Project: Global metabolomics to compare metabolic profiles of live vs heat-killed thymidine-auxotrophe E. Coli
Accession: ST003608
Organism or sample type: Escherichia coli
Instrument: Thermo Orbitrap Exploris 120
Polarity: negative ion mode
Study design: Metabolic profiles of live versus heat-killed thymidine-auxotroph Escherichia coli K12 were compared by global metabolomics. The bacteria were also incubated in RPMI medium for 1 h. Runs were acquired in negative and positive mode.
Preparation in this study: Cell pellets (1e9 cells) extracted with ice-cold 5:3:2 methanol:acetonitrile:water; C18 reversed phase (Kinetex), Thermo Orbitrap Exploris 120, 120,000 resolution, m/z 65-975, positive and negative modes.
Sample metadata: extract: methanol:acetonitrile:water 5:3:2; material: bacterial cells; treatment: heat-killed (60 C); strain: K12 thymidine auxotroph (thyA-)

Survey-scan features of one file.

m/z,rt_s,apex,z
145.963,203,2.2e6,-
78.919,203,1.2e6,-
571.325,204,1.9e6,-
116.929,204,1.1e7,-
569.329,204,4.2e6,-
653.459,204,2.3e6,-
75.284,204,2.2e6,-
681.551,204,1.5e6,-
721.603,204,1.4e6,-
725.616,204,9.9e5,-
750.592,204,8.9e5,-
719.596,204,7.7e5,-
136.892,204,3.5e6,-
145.963,204,2.2e6,-
704.569,204,9.8e5,1
295.264,205,2.2e6,1
126.965,205,8.2e5,-
145.963,205,2.3e6,-
94.925,206,1.6e6,-
681.551,206,1.3e6,-
367.270,206,1.2e6,-
116.929,206,1.1e7,-
75.284,206,2.0e6,-
80.917,207,1.3e6,-
78.919,207,1.2e6,-
80.917,208,1.3e6,-
116.929,208,1.1e7,-
75.284,208,1.9e6,-
681.549,209,1.2e6,-
145.963,209,2.1e6,-
681.551,210,1.1e6,-
145.963,211,2.5e6,-
75.284,211,2.0e6,-
367.269,212,1.1e6,-
80.917,212,1.3e6,-
145.963,213,2.1e6,-
83.025,213,8.3e5,-
126.965,213,7.9e5,-
677.549,214,4.1e7,-
75.284,214,2.2e6,-
755.527,214,1.8e6,-
681.551,214,1.3e6,-
655.455,214,1.1e6,-
523.378,214,1.1e6,-
757.524,214,8.1e5,1
75.395,214,8.1e5,-
283.264,215,7.9e6,1
613.560,215,9.6e5,1
319.241,215,9.5e5,1
78.919,215,1.2e6,-
94.925,215,1.7e6,-
145.963,216,2.2e6,-
78.919,216,1.2e6,-
367.269,216,8.9e5,-
116.929,217,1.3e7,-
92.928,217,2.5e6,-
158.939,217,2.4e6,-
756.529,217,1.0e6,-
117.929,218,1.6e6,-
78.919,218,1.1e6,-
679.546,218,1.7e7,1
158.939,218,2.6e6,-
75.284,218,2.1e6,-
75.506,218,8.4e5,-
678.552,218,2.1e7,-
369.258,218,2.2e6,-
153.869,219,1.0e6,-
158.939,219,2.8e6,-
116.929,219,1.4e7,-
78.919,219,1.2e6,-
136.892,219,3.7e6,-
367.270,219,8.9e5,-
681.552,220,1.3e6,-
145.963,220,2.2e6,-
158.939,221,2.3e6,-
78.919,221,1.3e6,-
134.895,222,2.1e7,-
116.929,222,1.8e7,-
277.051,222,4.7e6,-
688.492,222,1.0e6,1
116.929,222,1.9e7,-
117.929,222,2.4e6,1
734.615,222,1.8e6,-
130.957,222,1.0e6,-
714.508,222,9.0e5,1
738.629,222,4.4e6,1
94.925,222,3.6e6,-
736.622,222,3.5e6,1
735.619,222,1.4e6,-
732.609,222,1.1e6,1
114.934,222,1.1e6,-
593.373,222,7.2e5,1
275.054,223,9.4e6,1
377.086,223,5.1e6,1
701.594,223,2.7e6,1
155.002,223,1.1e6,-
276.054,223,8.5e5,-
241.073,223,7.3e5,-
473.385,223,7.0e5,1
389.309,223,4.0e7,1
136.892,223,6.3e6,-
92.928,223,5.5e6,-
239.078,223,2.6e6,-
375.294,223,9.3e6,1
533.406,223,4.9e6,1
519.391,223,2.3e6,1
365.219,223,2.0e6,1
305.197,223,1.8e6,1
221.121,223,1.1e6,1
687.578,223,9.8e5,1
351.203,223,8.9e5,-
132.900,223,1.1e6,-
255.233,224,2.9e6,1
194.906,224,2.5e6,-
268.801,224,8.8e5,-
141.017,224,9.3e6,1
127.001,224,1.7e6,-
236.916,225,3.6e6,-
238.912,225,2.4e6,-
318.885,225,2.2e6,1
290.903,225,2.0e6,-
292.900,225,1.3e6,-
196.901,225,7.5e5,-
178.945,225,6.8e6,-
276.875,225,3.8e6,-
200.893,225,2.6e6,-
214.922,225,1.3e6,-
277.874,225,7.3e5,-
134.895,225,3.2e7,-
136.892,225,1.1e7,-
135.895,225,3.7e6,1
132.900,225,1.6e6,-
122.969,225,1.1e7,-
239.078,225,3.7e6,1
118.924,225,2.9e6,-
466.807,225,2.3e6,1
382.843,225,2.1e6,1
299.099,225,1.3e6,1
406.840,225,1.1e6,1
486.814,225,9.0e5,1
262.909,225,8.5e5,-
404.845,225,8.2e5,1
100.968,226,8.9e5,-
145.963,226,2.1e6,-
96.960,226,1.7e6,-
360.839,226,1.6e6,1
114.936,226,7.8e5,-
180.941,226,2.0e6,-
320.880,226,1.9e6,1
278.870,226,9.8e5,-
98.972,227,2.3e6,-
474.793,227,9.7e5,1
116.929,227,3.3e6,-
134.895,228,2.1e7,-
116.929,228,3.5e6,-
238.912,228,1.6e6,-
290.903,228,1.3e6,-
292.900,228,8.0e5,-
236.916,228,2.2e6,-
176.949,229,9.6e5,-
116.929,229,4.1e6,-
340.796,230,1.2e6,-
194.906,231,2.7e6,-
134.895,231,1.4e7,-
116.929,231,4.3e6,-
136.892,231,5.2e6,-
116.929,232,4.6e6,-
338.795,232,8.7e5,-
337.797,232,7.9e5,-
136.892,233,4.1e6,-
78.919,235,9.5e5,-
92.928,235,7.2e5,-
134.895,237,6.7e6,-
194.906,237,3.5e6,-
194.906,238,3.4e6,-
116.929,240,4.1e6,-
134.895,241,4.5e6,-
162.893,241,6.9e5,-
116.929,241,4.2e6,-
134.895,243,3.4e6,-
145.963,243,1.7e6,-
141.017,243,9.6e5,-
116.929,244,4.0e6,-
141.017,244,9.1e5,-
116.929,245,3.7e6,-
134.895,245,3.2e6,-
194.906,245,2.8e6,-
145.963,245,1.7e6,-
162.893,246,7.9e5,-
194.906,246,2.7e6,-
162.893,247,8.1e5,-
134.895,248,2.4e6,-
145.963,248,1.8e6,-
134.895,249,2.8e6,-
116.929,249,3.4e6,-
134.895,250,2.3e6,-
194.906,251,2.4e6,-
78.919,252,9.8e5,-
194.906,254,2.3e6,-
116.929,254,3.1e6,-
